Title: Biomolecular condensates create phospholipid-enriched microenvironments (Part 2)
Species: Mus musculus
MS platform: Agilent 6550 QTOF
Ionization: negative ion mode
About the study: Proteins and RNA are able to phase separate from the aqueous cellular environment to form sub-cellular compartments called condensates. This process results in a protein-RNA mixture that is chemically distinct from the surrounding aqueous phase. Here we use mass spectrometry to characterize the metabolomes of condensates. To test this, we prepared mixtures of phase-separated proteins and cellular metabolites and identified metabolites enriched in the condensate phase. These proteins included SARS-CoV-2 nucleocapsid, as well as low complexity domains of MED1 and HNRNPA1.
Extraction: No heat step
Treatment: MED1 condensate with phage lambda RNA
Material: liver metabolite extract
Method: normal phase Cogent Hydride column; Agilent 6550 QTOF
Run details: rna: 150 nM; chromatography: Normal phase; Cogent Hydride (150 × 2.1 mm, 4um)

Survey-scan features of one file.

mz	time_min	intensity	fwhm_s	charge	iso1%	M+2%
108.902	1.60	5.3e4	24	-	-	-
208.935	1.62	5.3e5	14	-	-	-
210.932	1.62	2.2e5	13	-	-	-
209.935	1.62	5.7e4	13	-	-	-
186.967	1.63	9.4e5	4	1	6	42
453.132	1.63	1.5e5	5	1	27	36
158.939	1.65	7.2e4	8	-	-	-
241.012	1.67	3.0e5	5	1	9	32
611.408	1.67	1.5e5	4	-	-	-
330.919	1.67	6.2e4	9	-	-	-
194.906	1.67	5.3e4	6	-	-	-
396.021	1.68	4.8e5	4	-	-	-
398.018	1.68	2.4e5	4	1	17	16
254.016	1.68	6.9e4	3	-	-	-
163.019	1.75	2.2e5	4	-	-	-
80.965	1.75	1.8e5	4	-	-	-
110.976	1.75	9.1e4	12	-	-	-
261.028	1.75	7.8e4	5	-	-	-
312.909	1.75	4.9e4	9	-	-	-
514.285	1.77	9.6e6	4	1	29	8
512.269	1.77	7.4e5	4	1	30	-
124.991	1.77	5.7e5	4	-	-	-
248.080	1.77	2.8e5	5	2	32	-
166.018	1.77	2.4e5	4	-	-	-
530.279	1.77	1.3e5	4	1	32	-
152.002	1.77	1.2e5	4	-	-	-
136.007	1.77	1.0e5	4	-	-	-
447.134	1.77	9.2e4	4	-	-	-
571.165	1.77	7.9e4	4	-	-	-
196.029	1.77	7.5e4	4	-	-	-
511.182	1.77	6.7e4	5	-	-	-
885.549	1.77	6.4e4	5	1	58	-
305.099	1.78	8.0e5	12	1	13	3
497.167	1.78	6.5e5	5	1	29	12
188.982	1.78	3.6e5	5	-	-	-
220.988	1.78	2.0e5	4	-	-	-
170.991	1.78	1.9e5	5	-	-	-
238.979	1.78	1.5e5	4	-	-	-
483.151	1.78	1.4e5	5	1	26	-
290.099	1.78	1.3e5	15	-	-	-
